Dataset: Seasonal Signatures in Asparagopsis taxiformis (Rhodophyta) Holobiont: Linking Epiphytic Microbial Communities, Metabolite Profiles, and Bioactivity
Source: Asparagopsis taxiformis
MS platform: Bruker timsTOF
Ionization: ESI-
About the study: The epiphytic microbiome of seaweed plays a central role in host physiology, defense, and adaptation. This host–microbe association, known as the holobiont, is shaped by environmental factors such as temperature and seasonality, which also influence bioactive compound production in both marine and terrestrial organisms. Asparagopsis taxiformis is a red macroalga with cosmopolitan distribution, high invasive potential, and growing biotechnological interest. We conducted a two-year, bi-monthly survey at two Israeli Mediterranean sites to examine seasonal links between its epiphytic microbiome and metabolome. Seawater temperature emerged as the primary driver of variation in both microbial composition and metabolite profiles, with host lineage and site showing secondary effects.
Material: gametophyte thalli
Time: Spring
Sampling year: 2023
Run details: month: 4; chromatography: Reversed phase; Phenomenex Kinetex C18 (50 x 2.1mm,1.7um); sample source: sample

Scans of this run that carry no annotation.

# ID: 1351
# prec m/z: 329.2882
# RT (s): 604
329.288/100
283.266/14
311.280/11
313.255/8
312.279/4
236.100/4

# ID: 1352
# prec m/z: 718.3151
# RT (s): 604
312.292/100
126.904/55
313.292/20
578.269/13

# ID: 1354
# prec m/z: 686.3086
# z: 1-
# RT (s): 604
641.576/100
312.292/75
126.904/66
642.570/30
476.278/26
134.895/24
304.998/16
313.292/15
496.282/15

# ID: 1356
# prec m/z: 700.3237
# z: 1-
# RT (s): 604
312.290/100
641.571/84
313.294/24
126.904/22
642.578/21
476.275/17
496.280/14
516.289/11
456.265/8
305.005/6
477.277/6
457.274/5
497.289/5
540.276/5
560.277/4
470.146/4
517.293/4
526.038/3

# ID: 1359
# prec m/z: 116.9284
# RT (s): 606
116.928/100
100.926/47

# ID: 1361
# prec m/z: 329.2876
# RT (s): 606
329.289/100
313.257/14
283.266/9
311.280/8
312.280/5

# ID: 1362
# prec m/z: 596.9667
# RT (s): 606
533.352/100
534.355/36
535.358/23
531.369/21
126.905/18

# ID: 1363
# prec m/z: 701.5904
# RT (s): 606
641.574/100
312.291/84
642.577/44
476.277/21
313.292/20
126.903/19
516.290/18
643.582/16
496.279/12
305.005/10
456.270/10
457.274/7
436.263/7
517.297/6
477.278/6
540.269/6
437.266/5
546.832/4

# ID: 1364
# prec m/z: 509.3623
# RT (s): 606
363.180/100
165.036/82
126.903/78

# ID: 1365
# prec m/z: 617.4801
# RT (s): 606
531.372/100
601.451/84
363.185/73
602.457/53
532.374/51
617.485/37
364.184/30
126.904/23
603.448/17
283.258/14
602.404/11

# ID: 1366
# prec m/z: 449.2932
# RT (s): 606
363.184/100
433.265/62
364.191/17
365.177/15
434.261/12
363.329/10
435.268/8

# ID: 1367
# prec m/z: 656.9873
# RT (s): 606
126.905/100
165.040/46
593.324/26
